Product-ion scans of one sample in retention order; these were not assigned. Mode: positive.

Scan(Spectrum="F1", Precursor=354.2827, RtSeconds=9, ms2=[(59.0554,0.195),(103.0762,1.000),(116.9681,0.091),(128.9547,0.064),(163.1135,0.252),(163.1415,0.036),(175.1332,0.763),(232.9764,0.258),(233.9760,0.215),(276.9269,0.140),(285.8829,0.048),(293.0056,0.096),(294.0132,0.289),(312.0198,0.199),(319.2333,0.101),(337.2867,0.103)])

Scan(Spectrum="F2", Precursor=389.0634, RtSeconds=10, ms2=[(116.9680,0.326),(134.9776,0.047),(195.0361,1.000),(371.0482,0.197),(389.0658,0.049)])

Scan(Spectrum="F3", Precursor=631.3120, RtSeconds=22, ms2=[(155.0617,0.168),(173.0730,0.119),(217.0966,0.251),(261.1222,0.060),(299.1244,1.000),(301.1053,0.103),(315.0843,0.216),(345.1355,0.071),(389.1619,0.105),(433.1879,0.197),(464.2652,0.096),(512.1793,0.209),(513.1890,0.612),(571.1977,0.099),(589.2027,0.063),(605.2462,0.072),(613.2042,0.288),(614.2732,0.077)])

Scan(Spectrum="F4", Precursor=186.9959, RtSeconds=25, ms2=[(104.9929,1.000),(112.8960,0.357),(186.9962,0.240)])

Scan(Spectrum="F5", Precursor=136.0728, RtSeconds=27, ms2=[(109.0087,0.101),(136.0760,1.000)])

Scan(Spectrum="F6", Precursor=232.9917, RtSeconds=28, ms2=[(55.0572,0.011),(69.0464,0.035),(121.1103,0.005),(129.0752,0.011),(146.8789,0.011),(146.8909,0.012),(150.9736,0.105),(151.1198,0.014),(151.1306,0.012),(172.9021,0.006),(172.9099,0.019),(214.8967,0.007),(216.1534,0.052),(232.9904,1.000)])

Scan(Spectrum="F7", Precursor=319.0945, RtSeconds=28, ms2=[(94.9306,0.054),(136.9393,0.140),(138.9377,0.320),(176.9279,0.029),(178.8712,0.010),(198.9517,0.014),(218.9427,0.084),(220.9411,0.127),(220.9656,0.011),(221.0181,0.011),(236.9158,0.083),(274.9117,0.032),(319.0940,1.000)])

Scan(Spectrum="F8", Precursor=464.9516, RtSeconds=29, ms2=[(136.9444,0.675),(300.9435,1.000),(342.7879,0.056),(346.0291,0.282),(405.0623,0.244),(428.9383,0.283),(448.3023,0.450)])

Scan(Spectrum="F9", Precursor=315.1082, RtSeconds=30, ms2=[(59.0628,0.254),(85.0309,0.062),(174.0961,0.059),(212.1975,0.300),(215.1205,0.087),(225.1336,0.060),(227.1196,0.174),(232.9925,1.000),(241.1314,0.078),(243.1127,0.203),(254.9727,0.602),(255.1194,0.224),(273.1203,0.116),(280.2002,0.084),(287.1477,0.102),(297.1345,0.155),(297.1637,0.086),(297.1845,0.052)])

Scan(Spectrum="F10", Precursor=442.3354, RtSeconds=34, ms2=[(59.0524,0.147),(117.0915,0.154),(175.1328,0.134),(233.1769,0.178),(291.2167,0.031),(291.2232,0.040),(405.9570,0.063),(425.3165,1.000),(442.3347,0.923)])

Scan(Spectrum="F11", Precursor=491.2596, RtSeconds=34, ms2=[(59.0611,0.022),(59.0752,0.043),(119.0857,0.046),(368.9976,0.027),(392.9690,0.084),(397.1726,0.056),(409.1633,0.508),(433.1646,0.059),(443.1526,0.059),(455.1705,0.060),(474.1347,0.123),(491.2595,1.000)])

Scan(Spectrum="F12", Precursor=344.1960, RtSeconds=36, ms2=[(59.0630,0.920),(85.0303,0.043),(98.9861,0.188),(115.0564,0.086),(135.0446,0.059),(143.0526,0.103),(171.0419,0.044),(174.9893,0.113),(201.0548,0.450),(215.0311,0.065),(226.2178,0.069),(250.9985,0.139),(251.0448,0.068),(286.1454,1.000),(327.0069,0.296),(327.0783,0.678),(327.2123,0.156),(344.1981,0.942)])

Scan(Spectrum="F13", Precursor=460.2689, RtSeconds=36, ms2=[(119.0860,0.400),(135.0807,0.130),(281.1396,0.078),(415.2093,0.714),(460.2669,1.000)])

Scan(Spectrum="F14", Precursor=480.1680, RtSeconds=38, ms2=[(116.9689,0.177),(134.9787,0.038),(195.0363,1.000),(201.0541,0.048),(286.1424,0.287),(445.3258,0.042),(480.1722,0.229)])

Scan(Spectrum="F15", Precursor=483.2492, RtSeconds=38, ms2=[(69.0474,0.677),(89.0702,0.031),(119.0877,0.632),(195.0396,0.244),(198.1192,0.068),(217.0194,0.143),(249.1857,0.102),(286.1384,0.082),(297.2389,0.112),(305.1328,0.113),(363.0706,0.031),(415.2131,1.000),(447.3350,0.171),(465.3500,0.384),(465.3664,0.105),(465.3892,0.139),(481.5340,0.106)])

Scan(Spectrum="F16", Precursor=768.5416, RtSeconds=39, ms2=[(376.2574,1.000),(393.2860,0.466),(453.1694,0.181),(454.1704,0.223),(751.5047,0.058),(768.5337,0.162)])

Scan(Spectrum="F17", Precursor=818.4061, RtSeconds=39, ms2=[(119.0853,0.079),(135.0820,0.039),(267.1323,0.034),(281.1320,0.073),(281.1449,0.064),(369.1723,0.040),(376.2563,0.035),(387.1805,0.250),(404.2054,0.219),(415.2111,1.000),(432.2343,0.615),(453.1732,0.057),(454.1546,0.038),(782.1973,0.033),(818.3998,0.185)])

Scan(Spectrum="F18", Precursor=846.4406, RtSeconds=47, ms2=[(119.0867,0.101),(281.1392,0.057),(415.2116,1.000),(432.2383,0.302),(846.4370,0.121)])

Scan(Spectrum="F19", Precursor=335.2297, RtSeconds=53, ms2=[(59.0626,1.000),(274.9770,0.055)])

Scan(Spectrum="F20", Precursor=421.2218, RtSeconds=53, ms2=[(59.0663,0.019),(100.1129,0.018),(153.0737,0.098),(214.9627,0.018),(240.9828,0.032),(256.9642,0.032),(257.0018,0.113),(287.1500,0.167),(287.1691,0.023),(300.9988,0.031),(338.9645,0.079),(341.2661,0.538),(368.2654,0.020),(376.2636,0.020),(385.3110,0.020),(403.3116,0.038),(403.3394,0.022),(421.2196,1.000)])

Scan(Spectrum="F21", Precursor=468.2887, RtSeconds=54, ms2=[(83.0871,0.075),(89.0633,0.091),(100.1149,0.350),(184.0742,1.000),(195.1313,0.079),(239.1521,0.139),(257.2394,0.084),(274.2643,0.117),(279.2304,0.146),(283.1743,0.363),(289.2473,0.074),(387.3229,0.361),(397.3131,0.129),(405.3388,0.088),(415.3175,0.308),(433.3253,0.182),(433.3479,0.308),(451.3567,0.986)])

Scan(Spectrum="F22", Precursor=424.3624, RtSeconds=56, ms2=[(89.0616,0.147),(116.9691,0.082),(133.0856,0.216),(149.0228,0.157),(195.0383,0.247),(195.1208,0.155),(230.2470,0.619),(239.1499,0.364),(251.1982,0.095),(295.0270,0.059),(325.2794,0.061),(347.0285,0.145),(351.0909,0.270),(389.3078,0.151),(407.1600,0.243),(407.2871,0.090),(407.3356,1.000),(424.3609,0.641)])

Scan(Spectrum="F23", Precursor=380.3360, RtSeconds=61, ms2=[(133.0874,0.156),(150.0290,0.166),(151.1006,0.220),(195.1292,0.092),(214.9512,0.204),(251.0428,0.102),(256.9617,0.100),(256.9736,0.181),(302.0226,0.118),(302.0371,0.121),(338.9681,0.192),(338.9872,0.218),(339.1655,0.160),(345.2006,0.129),(346.0085,0.271),(363.2550,0.199),(363.3157,1.000),(380.3314,0.667)])

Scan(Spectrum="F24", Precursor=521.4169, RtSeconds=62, ms2=[(59.0633,0.040),(161.1264,0.050),(185.0730,0.031),(195.0411,0.084),(279.2269,0.041),(296.9314,0.029),(347.2959,0.119),(355.1451,0.106),(400.9803,0.075),(403.2116,0.045),(407.3384,0.434),(424.3584,0.185),(424.3886,0.050),(477.1757,0.049),(489.2702,0.037),(504.3069,0.042),(504.3211,0.156),(521.4129,1.000)])

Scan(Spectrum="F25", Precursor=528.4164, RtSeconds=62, ms2=[(89.0611,0.027),(133.0848,0.065),(177.1118,0.051),(195.1341,0.025),(279.2346,0.034),(281.2477,0.027),(297.2402,0.030),(317.2682,0.024),(371.2306,0.084),(393.3622,0.028),(429.2287,0.033),(446.3003,0.030),(457.3682,0.044),(475.3693,0.035),(475.3863,0.026),(493.3913,0.126),(511.3872,0.347),(528.4116,1.000)])

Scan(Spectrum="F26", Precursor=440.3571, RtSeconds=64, ms2=[(57.0730,0.039),(59.0625,0.035),(71.0885,0.055),(89.0615,0.103),(133.0853,0.109),(177.1122,0.091),(180.9831,0.050),(198.9902,0.098),(229.2111,0.036),(239.1572,0.044),(273.2349,0.125),(283.1678,0.040),(283.1787,0.090),(339.2277,0.079),(404.3265,0.038),(423.2213,0.078),(423.3329,0.902),(440.3553,1.000)])

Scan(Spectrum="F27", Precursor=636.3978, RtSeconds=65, ms2=[(133.0887,0.083),(371.2331,0.035),(539.4135,0.174),(556.4426,1.000),(636.4053,0.202)])

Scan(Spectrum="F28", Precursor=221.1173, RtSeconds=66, ms2=[(57.0695,0.134),(59.0638,0.055),(82.9971,0.130),(91.0672,0.045),(98.9746,0.047),(121.0639,0.196),(133.0658,0.055),(133.1047,0.123),(137.0591,0.194),(137.0687,0.083),(146.0720,0.115),(151.1113,0.058),(161.0988,0.791),(165.0504,0.198),(179.1059,0.270),(203.1061,0.237),(221.1149,1.000)])

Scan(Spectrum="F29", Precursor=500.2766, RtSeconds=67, ms2=[(62.0643,0.047),(88.0780,0.019),(91.0551,0.048),(100.1109,0.020),(131.0878,0.034),(151.1468,0.037),(175.1550,0.013),(267.2093,0.033),(359.2475,0.271),(359.2648,0.343),(365.2761,0.019),(411.3282,0.081),(429.3334,0.083),(447.3674,0.127),(465.3613,0.086),(482.2631,0.307),(483.3360,0.110),(500.2708,1.000)])

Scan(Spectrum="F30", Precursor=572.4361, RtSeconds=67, ms2=[(89.0612,0.025),(133.0844,0.045),(177.1130,0.039),(265.1617,0.013),(273.2389,0.016),(295.2187,0.028),(371.2330,0.015),(373.2289,0.023),(415.2570,0.068),(467.3515,0.014),(519.3997,0.042),(536.2927,0.015),(537.4102,0.132),(555.4087,0.376),(570.5792,0.035),(572.4332,1.000)])

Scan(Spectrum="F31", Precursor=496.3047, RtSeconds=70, ms2=[(83.0868,0.024),(100.1117,0.287),(119.0844,0.060),(135.0799,0.014),(165.0937,0.015),(184.0727,0.023),(263.1273,0.405),(283.1763,0.016),(362.0965,0.016),(397.1960,0.464),(399.3045,0.026),(425.3335,0.019),(443.3470,0.039),(461.3447,0.043),(479.3566,0.026),(479.3958,0.023),(496.3040,1.000)])

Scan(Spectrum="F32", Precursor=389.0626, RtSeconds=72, ms2=[(116.9686,0.323),(134.9788,0.035),(152.9875,0.033),(195.0363,1.000),(371.0505,0.187),(389.0627,0.043)])

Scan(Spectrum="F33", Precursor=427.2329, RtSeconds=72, ms2=[(59.0634,0.312),(119.0889,0.075),(232.9817,0.053),(262.9806,0.112),(323.0350,0.207),(338.9533,0.170),(410.1607,0.047),(410.2265,0.047),(427.2353,1.000)])

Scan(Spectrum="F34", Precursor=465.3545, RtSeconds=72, ms2=[(59.0633,0.039),(69.0420,0.064),(149.1290,0.047),(195.0427,0.080),(203.1781,0.036),(256.9619,0.061),(257.0343,0.061),(262.9738,0.062),(275.2003,0.085),(315.2319,0.091),(397.1884,0.076),(404.9937,0.103),(405.1683,0.077),(411.3221,0.078),(411.3367,0.116),(429.3387,0.291),(447.3281,0.108),(465.3539,1.000)])

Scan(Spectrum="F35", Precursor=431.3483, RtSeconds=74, ms2=[(59.0628,0.607),(116.9681,0.071),(195.0344,0.274),(237.0835,0.324),(339.2562,0.026),(371.2162,0.022),(414.2816,0.035),(414.3037,0.047),(431.3484,1.000)])

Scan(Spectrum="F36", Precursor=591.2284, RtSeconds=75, ms2=[(116.9683,0.110),(134.9798,0.034),(195.0356,1.000),(397.2866,0.058),(531.2414,0.054),(532.2576,0.231),(533.3513,0.030),(582.3785,0.054),(591.2234,0.120)])

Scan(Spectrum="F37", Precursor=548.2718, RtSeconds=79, ms2=[(125.0016,0.039),(184.0737,0.361),(195.0362,0.039),(385.2713,0.059),(407.2663,0.025),(425.2639,0.042),(428.0304,0.021),(445.2433,0.043),(468.3882,0.033),(487.2119,0.056),(487.2332,0.163),(505.2314,0.375),(531.2077,0.052),(548.2676,1.000)])

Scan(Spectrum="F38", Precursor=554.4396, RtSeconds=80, ms2=[(211.2079,0.075),(279.2328,0.059),(389.3271,0.076),(391.3594,0.147),(403.3686,0.143),(413.2674,0.569),(465.3719,0.188),(483.2356,0.113),(483.3752,0.135),(501.3952,0.276),(501.4463,0.058),(503.2029,0.094),(519.4039,1.000),(537.3788,0.075),(537.4103,0.433),(537.4349,0.132),(542.3040,0.073),(554.4334,0.570)])

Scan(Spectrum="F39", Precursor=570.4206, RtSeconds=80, ms2=[(86.0983,0.039),(104.1065,0.133),(105.1121,0.049),(124.9988,0.046),(184.0729,1.000),(185.0769,0.159),(186.0770,0.157),(195.0354,0.042),(227.1998,0.589),(359.2726,0.032),(371.2212,0.081),(371.2375,0.044),(509.2127,0.038),(535.3950,0.059),(552.3414,0.304),(553.4042,0.306),(568.5150,0.051)])

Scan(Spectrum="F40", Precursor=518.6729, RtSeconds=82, ms2=[(104.1083,0.091),(184.0727,1.000),(192.9546,0.186),(227.1252,0.067),(243.0791,0.279),(398.9772,0.178),(421.3439,0.367),(455.1986,0.095),(483.3564,0.098),(483.4123,0.295),(511.3087,0.303)])

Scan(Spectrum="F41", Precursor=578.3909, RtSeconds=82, ms2=[(184.0726,0.116),(502.3266,0.053),(520.3382,1.000),(578.3868,0.116)])

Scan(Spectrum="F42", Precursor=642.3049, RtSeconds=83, ms2=[(104.1099,0.033),(227.2071,0.024),(236.9766,0.013),(253.0804,0.017),(296.0501,0.015),(343.1954,0.115),(372.0461,0.010),(448.3368,0.037),(463.1933,0.019),(479.1852,0.089),(523.2030,0.052),(523.2250,0.028),(526.2616,0.101),(542.3383,0.012),(582.2857,0.297),(642.3112,1.000)])

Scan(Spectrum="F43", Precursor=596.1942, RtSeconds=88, ms2=[(117.0096,0.063),(359.0808,0.065),(415.1465,0.055),(458.3529,0.117),(493.0958,0.092),(523.1024,0.441),(534.2841,0.037),(579.1667,1.000),(596.1933,0.322)])

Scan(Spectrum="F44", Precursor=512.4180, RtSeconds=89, ms2=[(89.0616,0.041),(133.0877,0.057),(255.2017,0.049),(301.2732,0.048),(327.1920,0.062),(327.2108,0.082),(343.3039,0.044),(367.3530,0.039),(377.3287,0.053),(413.3280,0.056),(423.3502,0.056),(431.3796,0.061),(441.3777,0.291),(459.3348,0.051),(459.3792,0.235),(477.3946,0.374),(495.3932,0.909),(512.4133,1.000)])

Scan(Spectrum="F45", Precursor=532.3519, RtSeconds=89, ms2=[(89.0593,0.030),(133.0859,0.053),(177.1134,0.065),(197.2338,0.047),(239.1588,0.047),(245.2245,0.055),(281.2446,0.059),(285.2861,0.046),(435.3661,1.000),(452.3959,0.812),(514.2911,0.061),(515.4242,0.034),(532.3462,0.270)])

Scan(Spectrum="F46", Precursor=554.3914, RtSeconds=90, ms2=[(184.0740,0.430),(457.3459,0.037),(478.3291,0.037),(496.3387,1.000),(519.4147,0.071),(537.4081,0.064),(554.3975,0.218)])

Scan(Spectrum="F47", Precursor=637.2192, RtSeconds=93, ms2=[(59.0626,0.175),(195.0430,0.025),(196.0407,0.028),(349.1618,0.041),(431.3338,0.021),(443.3062,0.049),(457.3408,0.021),(458.3407,0.022),(458.3679,0.022),(533.1998,0.040),(540.4413,0.043),(540.4732,0.047),(559.3647,0.168),(577.3775,0.530),(619.4429,0.025),(620.4150,0.082),(620.4405,0.040),(637.2155,1.000)])

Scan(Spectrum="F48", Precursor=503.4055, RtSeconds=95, ms2=[(89.0619,0.050),(121.0649,0.042),(133.0857,0.073),(165.0888,0.039),(166.0942,0.030),(177.1120,0.037),(248.2072,0.060),(291.2336,0.059),(292.2333,0.114),(359.2071,0.108),(360.2098,0.215),(486.3481,1.000)])

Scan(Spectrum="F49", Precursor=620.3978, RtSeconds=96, ms2=[(89.0607,0.037),(133.0860,0.079),(177.1167,0.035),(184.0700,0.040),(195.0329,0.296),(285.2822,0.066),(367.0802,0.038),(426.3487,0.040),(455.1872,0.063),(457.1927,0.056),(523.4231,0.341),(523.4565,0.090),(540.3914,0.046),(540.4500,1.000),(558.2646,0.062),(560.3005,0.077),(584.3873,0.047),(620.3958,0.274)])

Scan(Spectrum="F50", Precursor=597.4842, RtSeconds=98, ms2=[(59.0636,0.152),(104.1084,0.103),(184.0777,0.081),(431.1977,0.057),(459.2474,0.071),(479.2595,0.096),(496.3307,0.176),(497.3332,0.198),(497.3495,0.220),(498.3512,0.760),(518.3156,0.127),(519.3193,0.100),(535.2576,0.063),(535.2896,0.579),(537.2953,0.051),(579.2606,0.053),(580.4067,0.106),(597.4781,1.000)])

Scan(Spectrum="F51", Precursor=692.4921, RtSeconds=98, ms2=[(184.0721,0.086),(185.0751,0.034),(305.2587,0.030),(480.3327,0.045),(496.3347,0.113),(497.3424,0.336),(498.3419,1.000),(518.3184,0.071),(632.2632,0.074),(675.4731,0.147),(692.4950,0.988)])

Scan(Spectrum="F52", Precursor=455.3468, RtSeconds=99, ms2=[(59.0630,0.228),(149.0231,0.022),(153.0915,0.016),(313.2679,0.066),(313.2845,0.070),(314.2737,0.482),(314.2991,0.039),(370.2269,0.025),(392.3120,0.026),(402.2963,0.027),(402.3366,0.018),(420.3138,0.018),(420.3340,0.090),(437.2922,0.083),(455.3445,1.000)])

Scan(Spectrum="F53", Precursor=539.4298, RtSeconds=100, ms2=[(223.1680,0.081),(241.1885,0.042),(263.2350,0.053),(293.2532,0.056),(343.2580,0.044),(375.3574,0.046),(391.3587,0.168),(457.4172,0.051),(467.3861,0.090),(468.3895,0.047),(485.4091,0.047),(503.3882,0.063),(503.4171,0.353),(504.4076,0.124),(504.4264,0.053),(521.4172,1.000),(522.4206,0.108),(539.4261,0.161)])

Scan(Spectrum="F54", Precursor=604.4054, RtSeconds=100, ms2=[(133.0874,0.032),(184.0741,0.084),(305.2489,0.032),(447.2574,0.042),(528.3446,0.062),(546.3511,1.000),(587.4153,0.209)])

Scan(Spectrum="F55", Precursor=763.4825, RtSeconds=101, ms2=[(104.1080,0.095),(162.9474,0.017),(184.0748,0.021),(313.2795,0.027),(478.3364,0.073),(479.3271,0.036),(496.3390,0.054),(515.3047,0.029),(515.3267,0.059),(515.8253,0.045),(518.3270,0.025),(555.1548,0.036),(568.3658,0.016),(569.3167,0.010),(569.3386,0.016),(569.3967,0.031),(761.0361,0.012),(763.4839,1.000)])

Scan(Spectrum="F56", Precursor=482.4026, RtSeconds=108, ms2=[(89.0612,0.050),(133.0874,0.069),(177.1122,0.043),(283.1748,0.189),(288.2918,0.047),(465.3787,0.659),(482.4003,1.000)])

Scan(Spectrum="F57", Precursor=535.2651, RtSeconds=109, ms2=[(59.0628,1.000),(104.1062,0.108),(162.1386,0.077),(184.0762,0.446),(195.0378,0.382),(221.1492,0.098),(222.1543,0.068),(255.1532,0.473),(255.1778,0.162),(256.9597,0.077),(256.9756,0.073),(265.2503,0.099),(414.9552,0.474),(476.2173,0.497),(499.3822,0.068),(517.3755,0.138),(518.3934,0.380),(533.7067,0.105)])

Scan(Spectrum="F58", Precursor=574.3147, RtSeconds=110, ms2=[(119.0857,0.316),(171.0462,0.037),(271.1414,0.048),(289.1483,0.034),(421.2032,0.158),(423.2193,0.137),(539.2960,0.044),(557.2953,1.000),(574.3170,0.400)])

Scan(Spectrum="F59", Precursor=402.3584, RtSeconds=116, ms2=[(283.2632,0.988),(343.1933,0.038),(402.3574,1.000)])

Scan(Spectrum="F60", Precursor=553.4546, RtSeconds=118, ms2=[(59.0634,0.241),(88.0761,0.014),(235.1476,0.035),(236.1550,0.041),(325.2288,0.013),(332.1358,0.018),(359.1645,0.018),(413.2574,0.020),(493.1517,0.021),(493.1771,0.028),(510.2597,0.016),(510.2916,0.016),(518.4264,0.038),(535.3884,0.045),(535.4227,0.017),(536.3677,0.022),(536.3964,0.036),(553.4553,1.000)])

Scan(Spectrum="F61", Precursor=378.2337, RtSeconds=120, ms2=[(59.0654,0.055),(100.1233,0.072),(256.9635,0.089),(257.9694,0.093),(275.9714,0.076),(279.1020,0.163),(319.1947,1.000),(320.2007,0.131),(337.2012,0.057),(378.2345,0.112)])

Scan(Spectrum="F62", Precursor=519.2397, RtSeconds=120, ms2=[(104.1086,0.053),(195.0342,0.109),(217.0167,0.357),(238.9976,1.000),(325.1866,0.047),(325.2152,0.620),(414.9890,0.106),(460.2616,0.210),(501.3894,0.146),(519.2377,0.722)])

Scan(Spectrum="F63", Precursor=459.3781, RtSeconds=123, ms2=[(59.0624,0.334),(195.0374,0.020),(240.0576,0.011),(259.0506,0.045),(315.2354,0.012),(323.3430,0.013),(338.9712,0.052),(339.1809,0.052),(339.2349,0.013),(405.3469,0.042),(442.3581,0.044),(459.3800,1.000)])

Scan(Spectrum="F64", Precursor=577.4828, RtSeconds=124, ms2=[(59.0636,0.026),(81.0675,0.019),(147.1212,0.040),(165.1283,0.047),(177.1149,0.017),(183.1366,0.043),(193.1361,0.018),(195.0410,0.070),(263.2276,0.029),(321.2780,0.017),(331.3595,0.023),(414.9978,0.026),(447.3918,0.020),(478.2012,0.021),(541.4427,0.052),(559.4636,0.169),(559.4850,0.015),(577.4794,1.000)])

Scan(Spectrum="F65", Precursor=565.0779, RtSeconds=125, ms2=[(195.0359,0.282),(268.9565,0.042),(310.9966,0.056),(329.0049,0.103),(371.0545,1.000),(565.0742,0.059)])

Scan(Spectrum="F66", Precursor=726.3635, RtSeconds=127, ms2=[(195.0359,0.140),(196.0398,0.046),(473.2620,0.260),(532.3365,1.000),(604.0375,0.050),(666.2563,0.044),(726.3707,0.066)])

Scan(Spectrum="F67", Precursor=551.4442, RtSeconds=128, ms2=[(59.0636,0.059),(119.0855,0.223),(120.0886,0.096),(121.0908,0.034),(133.0665,0.051),(236.1569,0.034),(238.1667,0.042),(239.1563,0.034),(265.1332,0.036),(296.2963,0.086),(298.1328,0.032),(309.1267,0.063),(357.3419,0.037),(414.1917,0.034),(534.2890,1.000),(534.4058,0.078),(551.4369,0.229)])

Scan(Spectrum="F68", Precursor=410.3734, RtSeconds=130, ms2=[(59.0630,0.477),(71.0875,0.036),(115.0725,0.021),(115.0807,0.025),(121.0268,0.024),(149.0248,0.604),(167.0387,0.049),(261.1529,0.093),(279.1701,0.038),(352.3210,0.036),(375.2252,0.052),(393.2069,0.023),(393.2242,0.077),(393.2394,0.037),(393.2479,0.065),(393.3125,0.023),(393.3370,0.030),(410.3756,1.000)])

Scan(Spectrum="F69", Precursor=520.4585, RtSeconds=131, ms2=[(83.0859,0.021),(100.1142,0.160),(104.1090,0.020),(125.0023,0.037),(177.1099,0.021),(184.0735,0.168),(239.1461,0.018),(313.1181,0.062),(378.2659,0.031),(447.2002,0.049),(447.2208,0.020),(467.3827,0.021),(502.3317,0.161),(502.3907,0.030),(503.2518,0.247),(503.2878,0.065),(503.4244,0.052),(520.4550,1.000)])

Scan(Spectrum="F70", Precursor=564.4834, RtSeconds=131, ms2=[(100.1138,0.188),(119.0891,0.065),(133.0668,0.051),(279.1242,0.058),(283.1800,0.086),(371.0555,0.074),(397.3157,0.079),(413.2029,0.050),(415.3071,0.096),(433.3237,0.065),(493.4003,0.044),(529.4263,0.545),(546.4221,0.035),(547.2676,0.163),(547.3389,0.062),(547.4282,0.199),(547.4641,0.069),(564.4816,1.000)])

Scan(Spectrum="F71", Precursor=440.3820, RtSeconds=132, ms2=[(89.0627,0.077),(90.0664,0.062),(91.0665,0.035),(133.0864,0.148),(134.0909,0.067),(135.0920,0.042),(177.1113,0.033),(178.1152,0.030),(179.1155,0.043),(239.1496,0.265),(240.1515,0.369),(241.1519,0.391),(320.2013,0.050),(387.3203,0.042),(405.2730,0.065),(405.3202,0.037),(423.3604,0.462),(440.3857,1.000)])

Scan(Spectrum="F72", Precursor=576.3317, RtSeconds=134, ms2=[(119.0864,0.229),(133.0654,0.058),(263.1288,0.078),(307.1289,0.022),(397.2011,0.089),(411.1833,0.051),(531.2699,0.595),(576.3300,1.000)])

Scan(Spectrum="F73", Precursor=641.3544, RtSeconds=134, ms2=[(111.0928,1.000),(119.0981,0.041),(195.0394,0.259),(217.0108,0.037),(253.0940,0.060),(371.0558,0.158),(581.3476,0.395),(581.4013,0.061)])

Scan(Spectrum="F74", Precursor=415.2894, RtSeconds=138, ms2=[(295.1954,1.000),(313.2072,0.165),(355.2184,0.227)])

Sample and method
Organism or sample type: Homo sapiens
Run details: material: fasted plasma; clinical group: healthy control; method: positive mode QTOF
Dataset: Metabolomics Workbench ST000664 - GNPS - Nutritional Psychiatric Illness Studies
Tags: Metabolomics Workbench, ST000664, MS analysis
